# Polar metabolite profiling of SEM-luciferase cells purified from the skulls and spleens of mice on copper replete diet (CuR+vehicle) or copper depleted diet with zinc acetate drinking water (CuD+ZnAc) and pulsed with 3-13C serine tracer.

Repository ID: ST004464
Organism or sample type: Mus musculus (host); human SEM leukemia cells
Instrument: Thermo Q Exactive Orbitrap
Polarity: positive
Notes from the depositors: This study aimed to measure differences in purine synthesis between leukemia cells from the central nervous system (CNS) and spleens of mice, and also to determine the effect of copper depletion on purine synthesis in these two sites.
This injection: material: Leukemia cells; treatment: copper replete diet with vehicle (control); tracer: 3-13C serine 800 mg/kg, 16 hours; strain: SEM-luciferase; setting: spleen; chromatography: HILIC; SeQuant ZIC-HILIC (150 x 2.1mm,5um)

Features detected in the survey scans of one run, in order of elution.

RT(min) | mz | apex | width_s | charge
2.59 | 270.147 | 5.1e5 | 22 | -
2.59 | 119.089 | 4.4e5 | 46 | -
2.59 | 100.075 | 4.1e5 | 19 | -
2.59 | 546.319 | 3.0e5 | 14 | -
2.59 | 75.099 | 2.8e5 | 14 | -
2.59 | 89.953 | 2.7e5 | 22 | -
2.59 | 175.147 | 2.6e5 | 23 | -
2.59 | 775.572 | 2.1e5 | 9 | -
2.61 | 415.367 | 3.8e5 | 26 | -
2.61 | 752.484 | 2.7e5 | 55 | -
2.61 | 861.590 | 2.6e5 | 10 | -
2.61 | 157.169 | 2.4e5 | 8 | -
2.61 | 209.052 | 2.4e5 | 8 | -
2.63 | 440.917 | 1.2e6 | 28 | -
2.63 | 428.359 | 4.5e5 | 45 | -
2.63 | 170.044 | 4.2e5 | 18 | -
2.63 | 504.857 | 3.8e5 | 13 | -
2.63 | 350.310 | 3.3e5 | 64 | -
2.63 | 358.351 | 2.5e5 | 33 | -
2.65 | 137.082 | 8.0e5 | 9 | -
2.65 | 208.152 | 3.8e5 | 22 | -
2.65 | 165.113 | 3.8e5 | 24 | -
2.65 | 125.082 | 2.8e5 | 18 | -
2.65 | 221.093 | 2.5e5 | 10 | -
2.67 | 445.357 | 5.3e5 | 55 | -
2.67 | 221.122 | 2.7e5 | 9 | -
2.69 | 222.106 | 7.3e5 | 23 | -
2.69 | 207.015 | 4.2e5 | 50 | -
2.69 | 306.252 | 2.8e5 | 7 | -
2.71 | 136.086 | 5.4e5 | 21 | -
2.71 | 883.528 | 2.8e5 | 16 | -
2.71 | 360.257 | 2.8e5 | 8 | -
2.71 | 793.524 | 2.7e5 | 7 | -
2.71 | 304.288 | 2.6e5 | 9 | -
2.71 | 358.242 | 2.0e5 | 7 | -
2.73 | 98.071 | 1.2e6 | 19 | -
2.73 | 155.081 | 6.9e5 | 14 | -
2.73 | 326.193 | 4.3e5 | 37 | -
2.73 | 103.086 | 4.1e5 | 23 | -
2.73 | 134.081 | 3.2e5 | 11 | -
